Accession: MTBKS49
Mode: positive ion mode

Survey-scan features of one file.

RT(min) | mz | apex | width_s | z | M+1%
14.53 | 799.472 | 2.4e2 | 10 | - | -
14.59 | 599.417 | 4.1e2 | 11 | - | -
14.59 | 615.414 | 2.6e2 | 23 | - | -
14.60 | 617.425 | 4.5e2 | 11 | 1 | 46
14.60 | 601.429 | 2.3e2 | 10 | 1 | 39
14.62 | 616.419 | 3.0e2 | 14 | - | -
14.63 | 600.422 | 3.6e2 | 11 | - | -
14.67 | 898.541 | 3.3e2 | 55 | - | -
14.69 | 432.263 | 2.8e2 | 62 | - | -
14.70 | 263.252 | 2.1e3 | 13 | - | -
14.70 | 264.081 | 5.1e2 | 9 | 3 | 51
14.71 | 262.728 | 1.2e3 | 10 | - | -
14.71 | 262.953 | 7.2e2 | 9 | - | -
14.71 | 263.084 | 6.0e2 | 9 | 3 | 56
14.71 | 263.631 | 4.4e2 | 9 | - | -
14.71 | 743.445 | 2.4e2 | 8 | 1 | 50
14.71 | 220.167 | 1.0e3 | 11 | - | -
14.71 | 263.741 | 7.5e2 | 8 | - | -
14.71 | 262.639 | 7.1e2 | 10 | - | -
14.72 | 264.264 | 5.0e2 | 10 | - | -
14.72 | 221.176 | 4.9e2 | 10 | - | -
14.73 | 261.246 | 4.2e2 | 10 | - | -
14.74 | 897.537 | 6.9e2 | 56 | - | -
14.75 | 277.245 | 3.1e2 | 11 | - | -
14.85 | 283.285 | 2.9e2 | 11 | 1 | 18
14.85 | 785.490 | 2.5e2 | 9 | 1 | 49
14.86 | 583.441 | 2.3e2 | 10 | 1 | 49
14.87 | 282.278 | 1.1e3 | 13 | - | -
14.90 | 263.243 | 2.6e2 | 3 | - | -
14.91 | 471.251 | 8.4e2 | 56 | 1 | 25
14.91 | 487.227 | 2.7e2 | 57 | 1 | 25
14.93 | 609.275 | 1.4e3 | 8 | 1 | 42
14.93 | 263.239 | 2.5e2 | 5 | - | -
14.97 | 659.243 | 2.9e2 | 11 | - | -
14.98 | 643.266 | 6.1e2 | 13 | 1 | 43
14.98 | 1069.542 | 2.4e2 | 9 | 1 | 78
15.00 | 1263.533 | 7.1e2 | 8 | 1 | 79
15.00 | 635.261 | 4.1e2 | 11 | - | -
15.00 | 689.289 | 3.7e2 | 9 | 1 | 39
15.00 | 619.263 | 3.4e2 | 8 | - | -
15.01 | 1241.531 | 1.4e4 | 8 | 1 | 81
15.01 | 671.280 | 1.2e3 | 9 | 1 | 37
15.01 | 655.285 | 1.0e3 | 10 | 1 | 37
15.01 | 1257.546 | 6.3e2 | 9 | 1 | 78
15.01 | 639.289 | 4.0e2 | 12 | 1 | 40
15.01 | 624.374 | 3.3e2 | 4 | - | -
15.02 | 622.002 | 8.8e3 | 8 | - | -
15.02 | 622.864 | 8.2e3 | 8 | 1 | 15
15.02 | 621.863 | 7.6e3 | 8 | - | -
15.02 | 623.565 | 3.7e3 | 7 | - | -
15.02 | 653.270 | 1.8e3 | 10 | 1 | 48
15.02 | 669.265 | 1.5e3 | 10 | 1 | 50
15.02 | 687.276 | 1.1e3 | 9 | 1 | 40
15.02 | 625.782 | 4.2e2 | 7 | 2 | 71
15.02 | 694.298 | 3.2e2 | 11 | 1 | 47
15.02 | 1861.820 | 2.6e2 | 7 | 1 | 121
15.03 | 622.254 | 1.4e4 | 8 | - | -
15.03 | 623.283 | 8.6e3 | 10 | - | -
15.03 | 624.073 | 5.5e3 | 7 | 2 | 73
15.03 | 624.276 | 2.6e3 | 9 | 2 | 38
15.03 | 625.282 | 1.3e3 | 7 | 1 | 22
15.03 | 637.275 | 1.3e3 | 10 | 1 | 41
15.03 | 636.268 | 4.8e2 | 11 | - | -
15.03 | 1240.544 | 3.5e2 | 11 | - | -
15.04 | 652.265 | 2.7e2 | 11 | - | -
15.04 | 708.276 | 2.3e2 | 9 | 1 | 61
15.04 | 651.258 | 2.2e2 | 12 | - | -
15.04 | 623.034 | 3.5e3 | 5 | - | -
15.04 | 703.271 | 5.3e2 | 10 | 1 | 42
15.05 | 685.264 | 3.3e2 | 11 | 1 | 61
15.07 | 620.266 | 3.2e3 | 12 | - | -
15.10 | 111.019 | 4.0e2 | 8 | - | -
15.10 | 612.475 | 2.8e2 | 10 | 1 | 32
15.11 | 611.472 | 6.4e2 | 9 | 1 | 39
15.11 | 975.577 | 5.3e2 | 8 | 1 | 59
15.12 | 583.439 | 1.7e3 | 7 | 1 | 41
15.14 | 785.490 | 1.7e3 | 6 | 1 | 51
15.14 | 745.497 | 6.1e2 | 6 | 1 | 49
15.14 | 801.469 | 4.9e2 | 6 | 1 | 49
15.14 | 780.537 | 2.6e2 | 6 | - | -
15.14 | 727.489 | 2.3e2 | 6 | 1 | 47
15.15 | 687.295 | 3.1e2 | 7 | - | -
15.18 | 829.516 | 3.2e2 | 7 | 1 | 51
15.20 | 669.296 | 1.0e3 | 7 | 1 | 43
15.22 | 589.245 | 4.3e3 | 8 | 1 | 45
15.23 | 624.291 | 3.9e2 | 6 | - | -
15.24 | 627.287 | 5.1e2 | 7 | 1 | 42
15.24 | 973.563 | 2.2e2 | 8 | 1 | 58
15.25 | 783.475 | 6.6e2 | 7 | 1 | 47
15.25 | 778.532 | 2.7e2 | 8 | - | -
15.26 | 637.265 | 2.6e2 | 8 | - | -
15.26 | 641.275 | 6.5e2 | 7 | 1 | 50
15.26 | 657.269 | 5.1e2 | 6 | - | -
15.26 | 581.425 | 4.9e2 | 7 | 1 | 42
15.26 | 626.279 | 4.4e2 | 8 | - | -
15.26 | 639.278 | 2.4e2 | 11 | - | -
15.27 | 593.251 | 1.1e4 | 6 | - | -
15.27 | 594.280 | 8.6e3 | 8 | 1 | 38
15.27 | 592.271 | 2.4e3 | 9 | - | -
15.27 | 625.274 | 6.4e2 | 8 | - | -
15.27 | 593.991 | 4.6e2 | 5 | - | -
15.27 | 594.841 | 4.3e2 | 6 | - | -
15.27 | 593.861 | 4.2e2 | 6 | - | -
15.27 | 595.514 | 3.3e2 | 5 | 2 | 83
15.27 | 1213.556 | 2.4e2 | 6 | 1 | 76
15.28 | 595.023 | 3.2e2 | 7 | - | -
15.28 | 609.278 | 3.2e2 | 8 | - | -
15.28 | 1185.560 | 2.4e2 | 6 | 1 | 85
15.36 | 785.489 | 8.4e2 | 7 | 1 | 59
15.36 | 583.440 | 7.0e2 | 7 | 1 | 48
15.36 | 745.489 | 2.3e2 | 6 | - | -
15.39 | 801.469 | 2.8e2 | 10 | 1 | 51
15.42 | 620.270 | 2.8e2 | 14 | - | -
15.42 | 827.502 | 2.4e2 | 9 | 1 | 49
15.44 | 271.275 | 3.3e2 | 7 | - | -
15.45 | 783.476 | 3.9e2 | 7 | 1 | 50
15.53 | 773.524 | 4.5e2 | 32 | 1 | 50
15.55 | 768.565 | 2.7e2 | 32 | 1 | 52
15.56 | 474.315 | 4.4e2 | 6 | 1 | 36
15.57 | 653.266 | 3.3e2 | 7 | 1 | 44
15.57 | 600.423 | 3.1e2 | 6 | 1 | 57
15.57 | 633.420 | 2.4e2 | 7 | 1 | 50
15.58 | 617.428 | 5.4e2 | 7 | 1 | 47
15.58 | 599.418 | 2.6e2 | 6 | - | -
15.62 | 794.586 | 5.0e2 | 13 | 1 | 52
15.62 | 815.518 | 2.5e2 | 14 | - | -
15.64 | 799.543 | 7.6e2 | 12 | 1 | 56
15.64 | 615.502 | 5.0e2 | 13 | 1 | 44
15.67 | 669.297 | 1.5e3 | 6 | 1 | 46
15.67 | 668.290 | 3.5e2 | 6 | - | -
15.76 | 785.489 | 3.0e2 | 11 | 1 | 57
15.76 | 597.492 | 2.3e2 | 50 | - | -
15.77 | 293.244 | 1.3e3 | 6 | - | -
15.77 | 787.504 | 4.6e2 | 5 | 1 | 48
15.77 | 585.455 | 3.9e2 | 5 | 1 | 41
15.77 | 294.251 | 3.4e2 | 6 | 1 | 16
15.87 | 716.574 | 2.8e2 | 11 | 1 | 44
15.88 | 639.287 | 7.2e2 | 6 | 1 | 38
15.91 | 773.527 | 4.9e2 | 6 | 1 | 48
15.92 | 284.294 | 5.7e2 | 7 | 1 | 26
15.93 | 611.471 | 1.5e3 | 6 | 1 | 47
15.93 | 813.521 | 1.3e3 | 6 | 1 | 51
15.93 | 829.499 | 3.7e2 | 7 | 1 | 49
15.93 | 637.277 | 3.4e2 | 7 | 1 | 60
15.93 | 808.568 | 2.2e2 | 6 | 1 | 58
15.96 | 617.425 | 4.3e2 | 5 | 1 | 45
15.97 | 600.423 | 3.1e2 | 5 | - | -
15.97 | 599.416 | 2.9e2 | 5 | - | -
15.97 | 181.122 | 2.9e2 | 5 | 1 | 16
15.97 | 623.287 | 5.9e3 | 6 | 1 | 44
15.97 | 645.276 | 3.0e2 | 6 | 1 | 47
15.97 | 591.503 | 2.7e2 | 13 | 1 | 49
15.98 | 677.381 | 2.3e2 | 8 | 1 | 56
16.00 | 622.283 | 1.0e3 | 10 | - | -
16.00 | 310.309 | 9.2e2 | 6 | 1 | 25
16.00 | 937.596 | 4.5e2 | 13 | 1 | 54
16.01 | 932.641 | 3.2e2 | 13 | 1 | 59
16.01 | 311.311 | 2.3e2 | 4 | - | -
16.02 | 147.933 | 3.2e2 | 71 | - | -
16.03 | 811.505 | 4.0e2 | 5 | 1 | 51
16.04 | 609.455 | 2.8e2 | 5 | 1 | 45
16.11 | 149.932 | 3.0e2 | 69 | - | -
16.13 | 711.382 | 2.6e2 | 3 | - | -
16.21 | 101.070 | 5.1e2 | 57 | - | -
16.22 | 695.387 | 4.8e2 | 4 | 1 | 46
16.24 | 367.338 | 3.4e2 | 9 | 1 | 39
16.24 | 716.577 | 2.5e2 | 3 | 1 | 47
16.26 | 629.287 | 3.6e2 | 5 | 1 | 49
16.27 | 645.260 | 2.8e2 | 8 | - | -
16.27 | 1235.571 | 2.2e2 | 6 | 1 | 87
16.29 | 611.570 | 6.0e3 | 5 | - | -
16.29 | 609.872 | 5.5e3 | 5 | - | -
16.29 | 608.188 | 3.6e3 | 4 | - | -
16.29 | 612.268 | 3.1e3 | 5 | - | -
16.29 | 610.356 | 1.4e3 | 5 | - | -
16.29 | 612.759 | 6.9e2 | 5 | 1 | 13
16.30 | 609.287 | 1.1e4 | 5 | - | -
16.30 | 608.849 | 1.0e4 | 5 | - | -
16.30 | 609.556 | 8.4e3 | 6 | 2 | 106
16.30 | 610.265 | 4.7e3 | 5 | 2 | 117
16.30 | 607.021 | 1.0e3 | 3 | - | -
16.30 | 612.061 | 1.0e3 | 5 | - | -
16.30 | 673.294 | 9.4e2 | 8 | 1 | 36
16.30 | 607.864 | 1.1e4 | 5 | - | -
16.30 | 1213.583 | 8.5e3 | 6 | 1 | 76
16.30 | 606.284 | 6.3e3 | 7 | - | -
16.30 | 606.676 | 4.4e2 | 3 | - | -
16.30 | 646.301 | 3.4e2 | 5 | 1 | 52
16.30 | 648.327 | 3.0e2 | 6 | 1 | 44
16.30 | 1257.576 | 3.0e2 | 6 | 1 | 87
16.31 | 712.302 | 2.9e2 | 6 | - | -
16.31 | 606.506 | 2.8e2 | 5 | - | -
16.31 | 664.323 | 2.4e2 | 6 | - | -
16.31 | 665.323 | 2.4e2 | 6 | - | -
16.32 | 638.286 | 6.6e2 | 8 | - | -
16.32 | 696.305 | 2.4e2 | 7 | 1 | 48
16.33 | 639.287 | 3.2e3 | 8 | 1 | 41
16.33 | 651.287 | 3.0e3 | 8 | 1 | 37
16.33 | 655.283 | 2.0e3 | 8 | 1 | 43
16.33 | 623.294 | 1.4e3 | 8 | 1 | 35
16.33 | 622.288 | 8.7e2 | 8 | - | -
16.33 | 657.297 | 6.3e2 | 8 | 1 | 32
16.33 | 671.281 | 5.1e2 | 9 | 1 | 56
16.33 | 689.290 | 4.8e2 | 8 | 1 | 43
16.33 | 667.290 | 4.1e2 | 7 | 1 | 52
16.33 | 694.299 | 3.3e2 | 7 | - | -
16.33 | 701.291 | 2.6e2 | 8 | - | -
16.33 | 695.293 | 2.3e2 | 7 | - | -
16.35 | 621.282 | 7.0e2 | 10 | - | -
16.35 | 637.278 | 3.4e2 | 10 | - | -
16.35 | 608.011 | 8.4e3 | 8 | - | -
16.37 | 605.281 | 8.9e2 | 9 | - | -
16.37 | 931.548 | 3.8e2 | 6 | 1 | 53
16.38 | 585.455 | 9.0e2 | 5 | 1 | 42
16.38 | 926.594 | 5.3e2 | 5 | 1 | 55
16.38 | 832.645 | 2.5e2 | 5 | 1 | 50
16.41 | 788.618 | 3.0e2 | 6 | 1 | 51
16.43 | 744.590 | 3.6e2 | 5 | 1 | 43
16.46 | 700.563 | 3.4e2 | 7 | 1 | 41
16.50 | 656.538 | 3.1e2 | 6 | 1 | 42
16.52 | 579.264 | 4.2e2 | 4 | 1 | 41
16.53 | 612.509 | 2.9e2 | 6 | 1 | 51
16.58 | 345.246 | 3.0e2 | 7 | 1 | 25
16.66 | 391.281 | 1.7e3 | 4 | 1 | 31
16.67 | 149.023 | 3.0e2 | 5 | 1 | 9
16.70 | 371.315 | 6.4e2 | 5 | 1 | 25
16.95 | 764.537 | 2.1e3 | 8 | 1 | 49
16.95 | 769.494 | 4.3e2 | 8 | 1 | 49
16.95 | 785.470 | 2.8e2 | 8 | 1 | 48
16.96 | 307.226 | 5.0e2 | 5 | 1 | 24
16.97 | 585.451 | 5.3e3 | 6 | 1 | 47
16.97 | 567.445 | 5.5e2 | 5 | 1 | 43
16.97 | 335.258 | 5.4e2 | 5 | 1 | 27
16.97 | 853.415 | 4.2e2 | 4 | 1 | 45
16.97 | 792.569 | 3.7e2 | 4 | 1 | 51
16.97 | 790.552 | 3.3e2 | 5 | 1 | 43
16.98 | 853.410 | 3.8e2 | 4 | 1 | 50
16.98 | 693.372 | 2.9e2 | 3 | 1 | 43
17.01 | 338.333 | 2.3e3 | 3 | - | -
17.01 | 339.344 | 8.5e2 | 5 | - | -
17.04 | 738.487 | 2.4e2 | 5 | 1 | 42
17.06 | 606.291 | 2.8e2 | 8 | - | -
17.13 | 954.625 | 6.8e2 | 14 | 1 | 57
17.16 | 101.069 | 6.3e2 | 76 | - | -
17.16 | 557.606 | 4.1e2 | 3 | 1 | 45
17.16 | 575.617 | 2.8e2 | 3 | 1 | 51
17.18 | 613.487 | 8.6e2 | 13 | 1 | 42
17.36 | 149.932 | 3.5e2 | 48 | - | -
17.38 | 147.932 | 3.5e2 | 48 | - | -
17.43 | 767.552 | 5.1e2 | 5 | 1 | 34
17.44 | 587.471 | 1.2e3 | 4 | 1 | 41
17.44 | 766.552 | 1.1e3 | 4 | 1 | 52
17.49 | 613.485 | 2.5e3 | 4 | 1 | 46
17.49 | 792.569 | 1.5e3 | 5 | 1 | 51
17.49 | 335.258 | 4.6e2 | 4 | 1 | 25
17.49 | 883.444 | 2.6e2 | 4 | 1 | 46
17.49 | 797.525 | 2.5e2 | 5 | 1 | 54
17.49 | 881.442 | 2.2e2 | 4 | 1 | 52
17.59 | 102.127 | 4.5e2 | 5 | - | -
17.61 | 677.376 | 4.0e2 | 4 | 1 | 52
17.72 | 429.373 | 2.7e2 | 5 | 1 | 33
17.80 | 754.548 | 1.3e3 | 2 | - | -
17.80 | 853.463 | 6.2e2 | 2 | - | -
17.81 | 960.577 | 2.7e3 | 2 | 1 | 59
17.81 | 975.552 | 1.7e3 | 3 | 1 | 58
17.81 | 780.557 | 1.0e3 | 2 | 1 | 47
17.81 | 145.954 | 9.4e2 | 3 | - | -
17.81 | 732.566 | 8.7e2 | 2 | - | -
17.81 | 186.981 | 7.0e2 | 3 | 1 | 14
17.81 | 142.992 | 5.1e2 | 3 | - | -
17.81 | 758.570 | 4.5e2 | 2 | 1 | 56
17.81 | 114.959 | 4.2e2 | 4 | - | -
17.81 | 570.511 | 3.4e2 | 2 | - | -
17.81 | 834.492 | 3.2e2 | 2 | - | -
17.81 | 302.895 | 2.5e2 | 4 | - | -
17.81 | 756.552 | 2.3e2 | 2 | 1 | 59
17.82 | 100.507 | 1.2e3 | 5 | - | -
17.82 | 184.983 | 1.1e3 | 4 | - | -
17.82 | 291.888 | 8.5e2 | 2 | - | -
17.82 | 250.862 | 8.0e2 | 2 | - | -
17.82 | 497.250 | 7.7e2 | 3 | 2 | 61
17.82 | 293.884 | 6.7e2 | 2 | - | -
17.82 | 139.988 | 6.2e2 | 4 | - | -
17.82 | 252.858 | 6.0e2 | 2 | - | -
17.82 | 111.019 | 5.8e2 | 5 | - | -
17.82 | 498.250 | 5.6e2 | 3 | 2 | 53
17.82 | 659.365 | 4.3e2 | 3 | 1 | 35
17.82 | 765.404 | 4.0e2 | 4 | - | -
17.82 | 295.885 | 3.1e2 | 2 | - | -
17.82 | 141.987 | 3.1e2 | 2 | - | -
17.82 | 112.018 | 3.0e2 | 4 | - | -
17.82 | 1040.523 | 2.6e2 | 2 | - | -
17.82 | 372.796 | 2.4e2 | 2 | - | -
17.82 | 394.739 | 2.4e2 | 2 | 2 | 55
17.82 | 133.978 | 2.2e2 | 4 | - | -
17.83 | 143.956 | 1.2e3 | 4 | - | -
17.83 | 115.961 | 8.2e2 | 3 | - | -
17.83 | 138.979 | 5.3e2 | 5 | - | -
17.83 | 117.961 | 5.0e2 | 5 | - | -
17.83 | 101.508 | 2.5e2 | 5 | - | -
17.84 | 182.963 | 4.8e2 | 5 | - | -
17.84 | 125.967 | 2.6e2 | 8 | - | -
17.84 | 137.966 | 2.6e2 | 9 | - | -
17.85 | 154.969 | 4.6e2 | 8 | - | -
17.86 | 140.954 | 4.5e2 | 10 | - | -
17.88 | 131.932 | 3.9e2 | 3 | - | -
17.88 | 133.931 | 3.6e2 | 3 | - | -
17.97 | 113.959 | 9.5e2 | 30 | - | -
17.99 | 287.889 | 3.3e2 | 18 | - | -
18.00 | 246.862 | 4.7e2 | 17 | 1 | 12
18.02 | 158.962 | 4.9e2 | 38 | - | -
18.02 | 182.980 | 2.8e2 | 16 | - | -
18.02 | 186.963 | 2.2e2 | 9 | - | -
18.05 | 130.968 | 2.2e2 | 22 | - | -
18.29 | 186.961 | 2.4e2 | 16 | - | -
18.43 | 186.967 | 2.4e2 | 9 | - | -
18.98 | 186.970 | 2.3e2 | 10 | - | -
